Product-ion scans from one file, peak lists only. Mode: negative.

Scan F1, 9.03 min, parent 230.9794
186.988 4
186.878 15
99.925 7
78.958 7
59.013 100

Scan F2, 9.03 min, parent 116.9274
116.927 100
100.925 1
99.925 16

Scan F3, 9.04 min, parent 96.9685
96.968 20
78.958 100

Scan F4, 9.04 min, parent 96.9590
96.959 40
78.958 100

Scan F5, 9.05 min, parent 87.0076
87.007 100
72.992 2
59.013 6
56.969 2

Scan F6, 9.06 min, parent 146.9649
102.055 4
89.023 5
61.987 100
59.013 4

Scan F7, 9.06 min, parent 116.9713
100.925 5
99.925 100

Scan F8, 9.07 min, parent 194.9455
176.935 5
160.842 34
114.026 13
113.020 19
112.014 8
96.968 100
89.020 11
88.047 7
88.014 6
78.958 35

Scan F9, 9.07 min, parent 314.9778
255.232 4
232.976 17
188.986 13
96.968 6
78.958 12
59.013 100

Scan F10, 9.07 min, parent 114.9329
114.933 100
97.931 14
97.029 1
71.049 6
71.013 1
59.013 2

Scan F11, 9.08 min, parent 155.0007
136.916 9
96.968 78
96.959 11
78.958 53
59.013 100

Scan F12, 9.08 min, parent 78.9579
78.958 100

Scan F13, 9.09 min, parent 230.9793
186.988 5
186.878 18
99.925 8
78.958 8
59.013 100

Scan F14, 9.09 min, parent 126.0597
126.059 100
99.044 8
98.024 6
96.044 5
85.028 11
83.049 12
83.013 9
82.945 8
81.034 7
69.033 8
59.013 16
57.033 5
55.029 5
55.018 9

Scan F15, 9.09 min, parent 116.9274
116.927 100
100.925 1
99.925 15

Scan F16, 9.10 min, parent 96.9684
96.968 20
78.958 100

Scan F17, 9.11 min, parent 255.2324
255.232 100
219.845 1
195.005 2
194.939 1
152.997 1
78.958 2

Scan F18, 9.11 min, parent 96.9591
96.959 33
78.958 100

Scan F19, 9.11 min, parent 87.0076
87.007 100
59.013 6

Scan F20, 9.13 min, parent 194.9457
176.935 5
160.842 31
114.026 12
113.020 19
112.014 8
96.968 100
89.020 11
88.047 7
88.014 6
78.958 33

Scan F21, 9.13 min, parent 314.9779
255.232 5
232.975 17
188.985 14
96.968 7
78.958 17
59.013 100

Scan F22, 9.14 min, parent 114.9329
114.933 100
97.931 14
97.029 1
71.049 5
59.013 2

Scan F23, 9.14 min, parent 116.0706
116.070 6
99.925 100

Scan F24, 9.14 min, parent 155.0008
136.917 8
111.080 4
96.968 62
78.958 45
59.013 100

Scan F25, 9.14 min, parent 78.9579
78.958 100

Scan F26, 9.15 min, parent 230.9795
186.988 4
186.878 20
99.925 9
78.958 8
59.013 100

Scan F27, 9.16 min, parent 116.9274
116.927 100
100.925 1
99.925 15

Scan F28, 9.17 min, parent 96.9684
96.968 20
78.958 100

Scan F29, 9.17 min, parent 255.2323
255.232 100
219.846 1
195.005 2
194.939 1
152.996 1
78.958 2

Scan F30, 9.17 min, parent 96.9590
96.959 29
78.958 100

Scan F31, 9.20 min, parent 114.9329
114.933 100
97.931 14
97.029 1
71.049 6
71.013 1
59.013 3

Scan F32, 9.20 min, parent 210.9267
168.899 5
166.937 5
166.921 4
166.909 6
78.958 100
61.987 4
59.013 11

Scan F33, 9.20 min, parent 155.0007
136.917 9
111.080 4
96.968 74
78.958 55
59.013 100

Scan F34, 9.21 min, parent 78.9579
78.958 100

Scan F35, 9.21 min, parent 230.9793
186.878 20
156.867 4
99.925 9
78.958 8
59.013 100

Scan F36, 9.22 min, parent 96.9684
96.968 20
78.958 100

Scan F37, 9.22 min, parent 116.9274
116.927 100
100.925 1
99.925 15

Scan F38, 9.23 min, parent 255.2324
255.232 100
219.846 1
195.005 2
194.939 1
152.996 1
78.958 2

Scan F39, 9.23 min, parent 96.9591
96.959 26
78.958 100

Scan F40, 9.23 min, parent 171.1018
171.103 100
153.090 2
127.111 8
127.076 2
126.879 1
125.096 3
109.065 1
99.925 1
99.080 1
96.968 2
89.023 6
78.958 2
59.013 1
57.034 1

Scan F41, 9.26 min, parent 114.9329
114.933 100
97.931 13
97.029 1
71.049 7
59.013 4

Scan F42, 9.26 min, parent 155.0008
136.917 6
96.968 51
96.959 6
78.958 42
59.013 100

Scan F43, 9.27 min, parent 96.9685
96.968 20
78.958 100

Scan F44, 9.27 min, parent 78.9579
78.958 100

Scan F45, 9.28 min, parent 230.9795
186.988 5
186.878 18
99.925 8
78.958 9
59.013 100

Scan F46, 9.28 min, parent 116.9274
116.927 100
100.925 1
99.925 15

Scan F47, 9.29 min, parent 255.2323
255.232 100
219.846 1
195.005 1
194.939 1
152.997 1
78.958 3

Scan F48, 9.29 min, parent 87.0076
87.007 100
59.013 4

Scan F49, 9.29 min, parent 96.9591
96.959 25
78.958 100

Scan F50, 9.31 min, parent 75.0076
75.007 100
72.992 5
57.992 2

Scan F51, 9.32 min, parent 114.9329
114.933 100
97.931 14
97.029 1
71.049 9
59.013 5

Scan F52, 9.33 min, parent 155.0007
136.916 6
96.968 50
78.958 41
59.013 100

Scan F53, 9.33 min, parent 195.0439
195.043 4
176.935 6
160.841 22
114.026 11
113.021 16
112.014 7
96.968 100
89.020 10
88.047 6
88.014 5
78.958 30

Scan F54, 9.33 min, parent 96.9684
96.968 21
78.958 100

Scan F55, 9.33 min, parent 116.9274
116.927 100
100.925 1
99.925 14

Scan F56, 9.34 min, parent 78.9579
78.958 100

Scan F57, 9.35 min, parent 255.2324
255.232 100
219.846 1
195.008 1
194.939 1
152.997 1
78.958 3

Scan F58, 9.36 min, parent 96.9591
96.959 26
78.958 100

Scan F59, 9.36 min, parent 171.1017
171.103 100
153.090 2
127.111 7
127.076 2
125.096 3
115.919 1
109.065 1
99.080 1
96.968 2
89.023 6
83.049 1
78.958 3
59.013 2
57.034 1

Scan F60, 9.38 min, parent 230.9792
186.988 4
186.878 15
99.925 7
78.958 11
59.013 100

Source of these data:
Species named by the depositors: Rattus norvegicus
Mass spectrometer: Thermo Q Exactive HF-X Orbitrap
Sample: method: negative ion mode, reversed phase HSS T3; chromatography: Reversed phase; ACQUITY UPLC HSS T3 (100 x 2.1mm,1.8um); material: Rat H9C2 cell line
Project: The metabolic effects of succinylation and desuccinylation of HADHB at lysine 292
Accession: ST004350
